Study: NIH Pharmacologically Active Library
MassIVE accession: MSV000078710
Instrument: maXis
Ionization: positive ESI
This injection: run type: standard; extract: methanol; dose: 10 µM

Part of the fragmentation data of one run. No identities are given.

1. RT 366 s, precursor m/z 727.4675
<mz_values>60.968 111.038 170.093 171.951 183.098 185.173 199.091 215.087 267.204 287.140 331.177 336.122 345.140 391.208 402.740 412.116 420.210 449.794 453.783 463.250 472.297 479.177 528.045 537.393 549.703 588.224 608.914 617.227 619.593 641.079 641.352 643.329 656.195 686.725 710.465 725.268</mz_values>
<intensity_values>588 617 750 617 677 588 662 721 883 765 706 529 603 633 544 779 544 765 765 544 647 677 559 588 588 721 794 633 603 529 544 1000 529 573 677 633</intensity_values>

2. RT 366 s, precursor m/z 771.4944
<mz_values>110.127 111.040 141.009 175.129 199.091 200.918 207.026 226.942 243.109 262.102 266.051 287.125 288.131 328.145 331.169 363.097 383.106 427.268 428.865 463.176 479.251 507.272 511.060 517.745 524.267 529.464 537.393 591.051 667.783 668.622 685.390 687.340 724.186 732.361 740.490 771.483</mz_values>
<intensity_values>56 58 65 70 76 62 79 70 53 68 58 56 67 68 93 78 61 68 68 86 56 65 54 54 72 68 84 73 67 72 61 65 61 56 65 1000</intensity_values>

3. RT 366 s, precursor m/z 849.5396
<mz_values>142.861 201.861 217.086 280.293 290.885 299.168 300.026 335.127 356.983 369.363 409.043 439.849 462.722 494.968 496.351 507.028 507.220 537.390 538.390 539.370 539.425 540.401 542.374 561.083 561.139 569.363 570.575 571.360 610.039 666.529 669.677 672.116 693.443 801.299 808.002 808.402</mz_values>
<intensity_values>59 74 66 67 57 55 67 320 78 55 97 66 62 66 59 73 57 1000 474 95 55 107 64 74 57 61 71 67 57 61 81 64 71 69 66 74</intensity_values>

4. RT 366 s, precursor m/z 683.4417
<mz_values>95.046 111.039 127.037 155.073 157.169 199.087 227.123 229.107 230.120 242.808 243.007 259.126 281.040 303.934 321.866 326.129 332.958 343.839 353.188 355.188 383.149 387.196 406.307 407.218 415.144 419.226 479.160 597.329 598.327 611.319 611.372 646.088 659.396 679.489 680.408 683.433</mz_values>
<intensity_values>63 87 72 71 56 57 62 56 59 63 74 66 54 63 53 54 63 74 71 53 87 59 53 93 59 56 54 102 60 59 63 56 53 56 62 1000</intensity_values>

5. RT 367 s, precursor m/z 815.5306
<mz_values>121.131 150.070 206.128 229.185 247.082 262.305 263.828 270.010 301.141 319.158 324.916 335.855 371.167 373.229 409.406 452.106 457.896 476.971 484.070 484.389 505.326 509.082 525.090 527.752 530.976 534.380 536.365 537.391 537.952 538.394 539.386 565.078 626.862 700.358 773.697 811.540</mz_values>
<intensity_values>35 35 34 43 44 45 39 33 75 37 40 33 38 43 33 35 42 39 33 42 55 38 38 34 46 36 49 1000 39 277 131 38 32 42 34 45</intensity_values>

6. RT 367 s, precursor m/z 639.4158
<mz_values>134.089 152.025 152.941 156.078 184.931 188.063 202.827 213.104 215.082 220.927 224.071 251.993 259.008 260.047 268.964 272.225 297.061 301.145 302.146 314.059 321.095 328.968 330.862 361.202 365.194 369.114 371.163 375.192 376.199 391.198 407.226 411.159 434.672 439.107 463.231 598.950</mz_values>
<intensity_values>463 451 561 1000 500 427 451 427 476 647 524 549 634 549 427 463 976 964 463 500 488 549 427 500 500 451 500 500 537 476 683 451 647 598 500 647</intensity_values>

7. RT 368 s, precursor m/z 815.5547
<mz_values>181.204 232.879 242.226 261.126 301.135 304.153 332.120 380.073 383.722 399.662 406.929 416.415 431.967 434.066 455.234 459.009 472.890 477.967 496.205 500.327 507.153 508.696 535.535 535.968 536.632 537.395 537.758 538.312 538.394 539.191 539.392 539.592 540.376 540.402 541.406 728.271</mz_values>
<intensity_values>23 29 22 22 50 23 21 23 21 24 25 27 25 23 23 25 27 30 21 24 21 26 28 24 23 1000 29 21 419 31 123 21 27 32 21 22</intensity_values>

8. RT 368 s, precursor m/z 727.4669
<mz_values>111.042 127.033 141.054 155.065 169.085 199.080 199.100 215.086 259.113 259.149 262.102 269.003 271.149 281.949 287.142 300.674 301.131 301.161 303.151 322.824 357.153 371.167 391.244 410.833 411.139 419.181 419.230 434.879 465.110 471.186 503.109 531.031 560.757 634.199 641.338 727.457</mz_values>
<intensity_values>43 98 41 63 62 53 43 54 51 41 51 44 40 48 76 41 52 59 54 45 45 69 48 43 44 45 54 48 54 63 40 55 52 51 51 1000</intensity_values>

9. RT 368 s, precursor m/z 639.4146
<mz_values>109.098 125.064 127.035 155.069 159.059 170.085 172.066 184.100 185.089 223.008 227.192 232.202 241.241 245.107 248.730 249.117 261.048 273.109 280.927 282.972 301.134 302.136 356.104 360.240 361.190 362.190 375.204 382.748 432.111 445.284 456.352 553.309 554.296 554.741 567.311 624.517</mz_values>
<intensity_values>405 397 397 457 371 431 466 362 397 405 388 483 448 483 388 362 716 405 388 474 595 414 423 362 794 750 388 379 431 517 397 1000 905 466 509 474</intensity_values>

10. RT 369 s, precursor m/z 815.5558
<mz_values>164.821 207.061 217.241 234.998 281.031 300.336 301.136 302.144 309.977 339.055 369.229 371.159 394.146 398.879 403.892 406.829 439.858 446.268 495.514 535.969 536.370 536.794 537.251 537.394 538.393 539.074 539.388 540.837 545.796 563.353 578.701 591.744 673.614 681.006 699.401 714.754</mz_values>
<intensity_values>57 54 54 68 70 74 162 71 71 62 49 56 70 59 56 70 57 53 56 51 53 79 51 1000 334 59 396 56 53 60 68 73 63 71 65 54</intensity_values>

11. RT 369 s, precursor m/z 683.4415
<mz_values>111.046 142.056 160.990 171.057 185.170 186.087 199.088 200.101 204.978 214.112 227.122 246.098 259.123 271.176 301.161 303.133 320.828 331.163 357.145 366.157 366.332 369.195 371.163 372.130 376.203 406.793 421.226 472.492 477.298 498.811 582.369 597.320 675.402 679.147 680.460 683.433</mz_values>
<intensity_values>72 78 63 68 75 73 73 66 73 59 73 63 65 70 57 69 69 56 83 86 72 68 92 60 60 57 62 59 60 63 65 92 66 60 142 1000</intensity_values>

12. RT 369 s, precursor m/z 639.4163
<mz_values>68.990 111.042 127.037 142.070 144.077 155.067 169.087 170.085 183.098 184.106 185.072 186.083 200.101 214.118 215.084 218.099 226.955 227.126 236.789 242.796 249.129 262.107 271.035 299.106 331.152 347.172 361.194 375.203 407.182 427.334 454.225 460.994 481.909 553.297 566.059 639.409</mz_values>
<intensity_values>24 40 70 25 24 34 49 25 24 25 24 24 27 26 31 24 24 35 26 32 29 27 27 24 27 47 38 31 26 25 28 24 24 87 28 1000</intensity_values>

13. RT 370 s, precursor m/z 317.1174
<mz_values>44.986 110.975 126.950 133.063 145.080 146.000 146.095 156.890 161.106 162.976 164.119 168.030 170.943 185.110 188.027 204.136 216.934 216.980 217.089 234.891 235.001 235.056 236.000 238.034 239.126 257.150 295.181 298.136 298.181</mz_values>
<intensity_values>418 408 1000 408 521 469 398 367 377 459 255 469 347 367 347 428 479 377 449 367 265 408 408 194 398 377 286 306 153</intensity_values>

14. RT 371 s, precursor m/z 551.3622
<mz_values>111.043 112.991 117.961 125.058 127.039 133.104 139.071 140.087 156.074 171.062 175.994 185.073 187.074 199.097 201.065 208.910 215.094 230.111 272.071 305.804 308.029 313.023 313.179 315.161 326.080 391.918 395.168 407.287 425.234 461.242 465.249 466.240 507.279 541.717 548.832 548.944</mz_values>
<intensity_values>383 400 342 383 450 308 325 300 383 441 308 350 342 1000 317 300 408 325 342 417 367 408 367 383 542 308 441 333 466 383 542 458 308 358 392 417</intensity_values>

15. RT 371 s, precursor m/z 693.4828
<mz_values>115.035 154.103 180.929 198.965 230.054 234.992 301.136 311.869 320.943 326.259 333.882 336.108 357.145 385.174 396.177 402.861 419.174 452.860 456.318 499.198 502.053 504.821 525.310 545.713 575.928 577.098 617.762 633.098 639.378 639.439 643.623 649.417 668.093 687.076 691.360 693.473</mz_values>
<intensity_values>37 34 35 70 36 42 34 48 37 33 46 44 44 34 39 39 78 37 35 47 40 40 32 40 34 37 40 38 38 46 66 44 65 32 39 1000</intensity_values>

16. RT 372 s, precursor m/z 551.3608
<mz_values>93.076 111.044 127.037 155.069 156.076 159.089 172.066 199.092 200.101 215.091 218.102 225.127 227.150 228.123 231.757 232.099 245.848 286.893 287.139 287.159 319.909 328.214 342.129 370.060 371.792 417.789 425.216 427.225 446.802 450.888 465.245 466.124 466.262 468.257 513.615 551.355</mz_values>
<intensity_values>40 40 37 44 41 36 38 87 39 47 47 35 34 36 45 33 36 35 63 70 42 49 40 40 45 44 55 39 35 41 118 44 35 72 42 1000</intensity_values>

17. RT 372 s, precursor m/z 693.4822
<mz_values>117.087 123.122 133.091 135.059 155.006 191.099 220.936 236.988 243.085 288.926 295.267 301.133 308.895 312.270 340.045 344.009 358.146 362.825 365.137 371.167 394.768 403.144 404.180 414.837 417.293 419.187 437.174 502.565 529.464 538.756 618.276 618.356 624.105 645.108 683.131 693.475</mz_values>
<intensity_values>161 191 154 206 180 180 180 157 210 109 120 176 101 150 139 124 139 120 131 109 157 142 109 90 112 109 127 109 169 109 105 86 97 109 105 1000</intensity_values>

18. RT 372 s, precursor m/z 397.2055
<mz_values>61.898 71.884 83.054 101.025 105.070 107.080 114.087 117.065 119.085 120.087 125.062 131.000 132.089 133.059 134.034 135.078 143.078 150.087 152.035 152.956 183.023 185.018 195.944 199.100 206.901 207.095 219.211 252.056 283.013 284.025 302.825 311.303 335.097 354.903 368.339 380.291</mz_values>
<intensity_values>476 359 350 417 553 796 330 427 622 515 427 369 417 1000 427 534 466 379 495 456 563 369 291 408 398 291 291 485 350 330 369 505 311 291 388 330</intensity_values>

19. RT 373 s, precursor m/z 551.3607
<mz_values>128.037 142.056 150.092 155.061 171.057 184.110 186.084 199.085 199.101 200.096 214.834 215.094 220.149 229.915 232.090 259.056 263.189 270.151 297.267 313.174 315.197 331.098 331.181 350.165 355.991 360.274 364.225 378.899 385.932 423.373 453.906 465.247 484.337 510.314 517.501 551.355</mz_values>
<intensity_values>42 44 53 41 46 44 55 39 65 41 38 39 42 37 35 36 37 37 38 40 37 37 45 41 37 42 39 47 36 42 42 91 38 51 38 1000</intensity_values>

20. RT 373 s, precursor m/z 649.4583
<mz_values>133.084 162.933 181.913 214.898 216.977 235.004 309.924 316.193 319.173 339.275 339.773 342.980 353.974 359.202 364.229 364.951 368.897 370.163 377.900 393.164 402.976 404.856 421.013 422.824 428.977 446.079 450.216 454.254 473.158 479.187 498.993 513.719 514.757 538.418 613.416 647.415</mz_values>
<intensity_values>766 683 916 716 500 883 800 1000 517 600 683 733 683 517 550 849 650 500 567 666 616 633 550 633 583 600 966 500 600 633 567 517 700 849 583 583</intensity_values>

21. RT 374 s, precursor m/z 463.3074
<mz_values>101.021 123.089 127.033 133.063 152.010 155.058 170.088 170.911 188.065 189.189 215.083 231.094 233.073 235.810 259.152 264.825 281.077 297.003 301.123 307.107 311.163 329.203 337.174 344.900 347.188 347.299 367.411 377.194 378.922 383.118 391.213 397.180 405.325 407.190 459.299 463.303</mz_values>
<intensity_values>96 84 63 75 76 52 84 50 151 90 78 63 76 61 55 103 57 59 73 71 71 71 63 69 71 69 92 151 61 67 54 78 54 54 82 1000</intensity_values>

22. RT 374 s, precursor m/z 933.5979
<mz_values>129.984 136.081 276.121 285.102 322.134 327.094 327.937 370.220 417.142 418.281 419.182 420.169 421.144 423.332 439.128 440.179 450.149 486.868 491.825 516.248 517.778 537.383 538.381 538.423 539.406 550.175 570.837 645.917 654.285 682.450 737.093 746.884 749.557 757.364 855.350 857.400</mz_values>
<intensity_values>209 310 203 190 215 234 297 190 247 203 646 215 228 240 215 260 240 209 240 253 234 1000 532 253 171 184 190 196 316 228 171 171 184 184 247 203</intensity_values>

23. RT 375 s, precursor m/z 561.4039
<mz_values>97.063 220.930 227.075 285.176 294.347 312.188 321.202 327.025 361.029 369.179 377.339 377.733 378.693 379.015 386.076 393.203 400.757 408.299 414.338 420.494 425.156 434.821 439.874 453.948 456.866 489.321 502.846 504.235 518.815 524.196 531.820 537.615 546.023 556.350 557.933 561.396</mz_values>
<intensity_values>32 32 27 32 25 37 35 46 27 26 37 25 26 24 32 26 36 31 28 32 38 26 26 26 34 32 29 25 30 33 26 29 29 34 35 1000</intensity_values>

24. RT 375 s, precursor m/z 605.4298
<mz_values>172.929 192.963 207.072 221.859 252.031 252.081 270.203 278.859 281.915 297.827 306.978 311.127 315.189 319.055 319.226 338.882 349.334 368.793 373.890 388.281 394.143 395.171 413.269 435.207 437.981 447.319 480.123 516.103 519.745 522.830 525.838 537.368 538.390 542.147 598.882 605.423</mz_values>
<intensity_values>83 119 152 112 92 119 89 149 129 89 112 119 251 63 145 129 109 132 96 116 89 168 83 112 96 86 92 132 73 139 129 89 129 83 56 1000</intensity_values>

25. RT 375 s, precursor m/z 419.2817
<mz_values>149.028 160.115 162.976 165.023 182.904 185.037 191.140 199.086 207.889 210.910 218.755 226.080 233.207 234.998 248.777 267.201 283.260 284.195 285.956 288.108 293.134 308.154 319.973 326.162 334.176 339.201 349.182 350.168 357.220 361.219 367.235 368.350 370.860 378.178 403.311 415.246</mz_values>
<intensity_values>555 587 603 571 635 651 952 777 667 413 683 857 524 667 651 539 667 777 651 428 889 1000 698 492 667 524 619 683 698 476 571 460 571 476 524 428</intensity_values>

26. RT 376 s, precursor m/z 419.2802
<mz_values>81.882 98.030 114.019 121.017 127.030 143.054 148.114 162.986 187.021 205.021 220.977 235.007 272.908 275.099 283.799 287.114 294.132 299.701 305.142 309.182 313.110 314.097 321.209 331.210 333.158 350.173 356.017 371.239 372.187 385.165 386.013 393.155 415.132 417.068 417.390 419.275</mz_values>
<intensity_values>122 107 113 131 122 98 155 122 116 77 122 196 95 146 107 164 196 164 80 134 107 77 113 131 77 125 173 98 95 116 155 107 98 95 80 1000</intensity_values>

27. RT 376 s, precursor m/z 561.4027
<mz_values>98.977 135.116 147.081 184.893 221.904 242.923 276.878 279.823 302.132 311.004 337.849 350.168 352.813 353.404 357.159 362.930 371.139 372.168 373.159 375.254 386.162 386.232 390.181 394.221 404.287 412.165 415.253 415.655 431.094 472.309 473.326 494.193 495.433 505.768 523.057 558.440</mz_values>
<intensity_values>788 442 846 711 846 538 692 1000 904 673 481 750 846 654 596 692 519 481 577 788 634 981 634 788 596 577 538 788 481 808 692 981 692 519 538 808</intensity_values>

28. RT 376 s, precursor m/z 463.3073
<mz_values>132.992 158.961 175.878 177.873 208.035 208.130 213.156 215.090 219.998 232.062 254.089 259.905 267.100 272.126 272.724 281.160 283.035 289.000 290.901 298.194 303.164 329.159 331.206 356.438 358.877 364.315 365.148 377.168 379.228 380.201 383.152 386.299 419.174 420.180 434.141 437.190</mz_values>
<intensity_values>689 573 672 573 508 623 623 573 607 787 852 459 738 573 557 524 476 754 524 1000 820 590 934 573 492 705 754 492 508 639 557 476 524 573 639 492</intensity_values>

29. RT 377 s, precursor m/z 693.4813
<mz_values>94.899 133.079 158.966 182.084 191.176 216.992 256.821 261.155 276.875 301.150 360.814 371.170 389.293 405.032 411.135 420.298 429.792 458.232 468.360 485.164 486.217 490.338 508.144 516.360 538.422 554.918 570.503 580.055 606.347 612.036 623.378 631.825 650.263 674.310 683.583 691.479</mz_values>
<intensity_values>857 589 696 554 678 518 1000 625 732 536 482 500 786 554 661 750 572 393 589 804 643 732 589 804 572 625 678 464 411 500 464 518 607 464 536 464</intensity_values>

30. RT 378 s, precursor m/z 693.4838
<mz_values>178.849 182.084 216.986 218.908 219.821 270.844 289.921 303.119 304.955 339.230 341.235 346.253 366.210 371.162 372.176 375.115 399.868 420.208 422.210 429.735 457.155 472.271 498.846 499.535 505.769 518.189 538.418 539.388 558.074 580.262 581.749 616.344 616.732 627.335 657.378 691.480</mz_values>
<intensity_values>423 1000 750 865 423 519 692 558 558 500 865 692 519 846 673 673 423 827 923 654 538 634 731 596 654 750 558 481 558 712 500 519 712 808 731 769</intensity_values>

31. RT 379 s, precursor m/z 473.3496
<mz_values>105.067 107.085 107.970 132.994 135.001 173.028 185.091 193.996 214.085 217.887 230.969 234.992 239.886 251.052 252.015 266.148 278.979 284.857 287.882 288.206 295.814 298.910 303.202 305.174 306.169 312.966 346.854 362.900 370.136 371.708 386.217 388.172 401.160 429.187 458.233 473.343</mz_values>
<intensity_values>88 74 94 57 78 84 61 88 48 55 90 57 80 73 97 71 53 90 55 82 73 74 57 53 84 86 84 82 57 63 53 53 63 46 50 1000</intensity_values>

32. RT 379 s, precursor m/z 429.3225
<mz_values>107.970 121.103 123.115 144.955 145.094 174.135 193.816 206.946 213.130 213.840 227.252 238.861 277.989 290.087 295.020 310.173 311.731 317.220 321.210 329.293 363.909 366.233 397.128 398.374 398.664 403.192 417.081 420.372 422.857</mz_values>
<intensity_values>594 783 739 609 522 710 609 1000 623 522 623 507 507 812 333 406 536 783 420 710 420 507 768 449 333 391 290 609 362</intensity_values>

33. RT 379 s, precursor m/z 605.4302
<mz_values>134.948 155.073 162.976 216.972 219.170 219.211 224.995 233.089 249.871 277.787 316.866 331.272 334.063 334.919 343.965 350.272 351.115 359.749 371.162 372.864 373.175 375.293 382.351 393.985 443.816 445.192 448.297 465.097 499.607 504.307 512.771 522.416 526.619 538.404 601.252 603.313</mz_values>
<intensity_values>721 721 1000 819 934 606 541 885 738 590 819 590 754 606 590 738 639 541 770 934 606 574 656 672 705 672 688 606 672 705 557 770 787 688 606 918</intensity_values>

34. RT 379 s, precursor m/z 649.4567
<mz_values>127.037 160.110 170.095 171.127 262.231 287.193 292.033 293.174 313.072 318.206 327.097 329.246 331.232 357.134 357.295 371.167 373.140 377.316 386.973 388.172 403.124 423.688 444.273 465.887 495.230 518.747 526.733 537.357 537.404 538.026 538.393 547.257 577.045 597.188 603.137 603.416</mz_values>
<intensity_values>765 785 824 569 746 726 687 726 687 569 412 490 1000 883 569 687 588 706 431 510 746 883 804 471 726 412 1000 608 765 353 824 628 961 569 529 490</intensity_values>

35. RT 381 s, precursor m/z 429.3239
<mz_values>185.118 207.107 223.092 226.122 230.836 240.917 251.974 261.123 272.952 279.002 303.934 303.962 307.121 311.299 333.195 339.847 340.978 355.744 376.254</mz_values>
<intensity_values>828 563 641 500 1000 641 563 625 406 297 719 172 406 422 578 641 344 750 328</intensity_values>

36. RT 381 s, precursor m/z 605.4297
<mz_values>135.110 140.139 150.954 162.907 198.143 243.063 260.028 263.124 281.071 285.291 295.144 299.079 300.978 304.205 304.698 305.219 329.098 336.830 341.794 354.798 365.137 386.847 405.173 438.982 485.144 507.248 527.835 537.369 537.408 538.128 544.021 558.188 588.476 602.121 603.367 605.426</mz_values>
<intensity_values>362 124 220 249 328 158 203 237 311 124 203 198 260 288 288 130 136 220 220 209 203 141 107 181 277 186 169 412 429 68 192 158 266 119 249 1000</intensity_values>

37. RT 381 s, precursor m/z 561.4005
<mz_values>111.036 129.986 143.083 143.982 155.048 176.988 202.110 205.118 208.947 222.154 224.903 226.937 252.872 258.173 268.844 290.220 292.860 293.177 333.104 354.862 359.757 371.052 397.315 403.872 406.448 460.798 461.717 465.539 466.334 478.660 525.081 527.574 542.643 559.792 559.858 561.393</mz_values>
<intensity_values>33 40 42 60 36 50 38 47 58 58 58 21 65 51 62 41 44 56 40 35 28 40 55 54 53 28 29 32 45 28 42 41 40 46 22 1000</intensity_values>

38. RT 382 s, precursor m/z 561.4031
<mz_values>47.978 133.081 147.086 155.066 209.134 271.894 285.092 286.212 295.195 296.976 297.120 305.000 337.974 350.179 357.156 357.747 365.129 371.171 372.188 376.856 385.162 401.982 410.401 419.157 460.259 483.715 498.353 505.080 534.297 538.649 543.116 544.336 555.416 559.316 559.387</mz_values>
<intensity_values>925 566 642 811 849 887 925 717 528 547 755 792 642 830 925 377 434 434 849 792 472 472 717 1000 509 755 660 415 604 811 528 660 509 736 604</intensity_values>

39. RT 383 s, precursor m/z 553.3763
<mz_values>72.061 95.083 102.091 115.050 123.122 124.120 128.105 159.117 226.955 229.927 229.984 248.184 249.126 255.150 260.092 263.063 283.176 283.263 285.253 301.296 311.289 312.171 316.171 318.835 319.077 340.322 341.326 343.729 351.868 357.137 366.327 368.344 378.852 385.154 543.946 551.359</mz_values>
<intensity_values>107 110 242 135 141 125 147 122 107 144 113 122 147 138 159 183 159 379 113 110 119 141 159 128 110 1000 193 141 138 125 125 116 107 122 138 128</intensity_values>

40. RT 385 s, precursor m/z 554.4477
<mz_values>74.048 100.987 102.095 103.894 123.119 128.110 133.061 233.846 238.062 240.179 283.260 284.264 285.264 299.781 300.288 302.094 313.200 320.821 322.295 324.271 339.183 339.939 340.320 340.357 341.317 351.899 354.337 369.363 385.131 385.901 422.456 433.209 468.455 484.863 551.455 552.685</mz_values>
<intensity_values>203 290 391 232 217 398 254 304 203 391 783 312 254 203 283 290 333 246 312 341 370 370 1000 217 362 188 239 196 217 297 377 283 232 210 225 275</intensity_values>
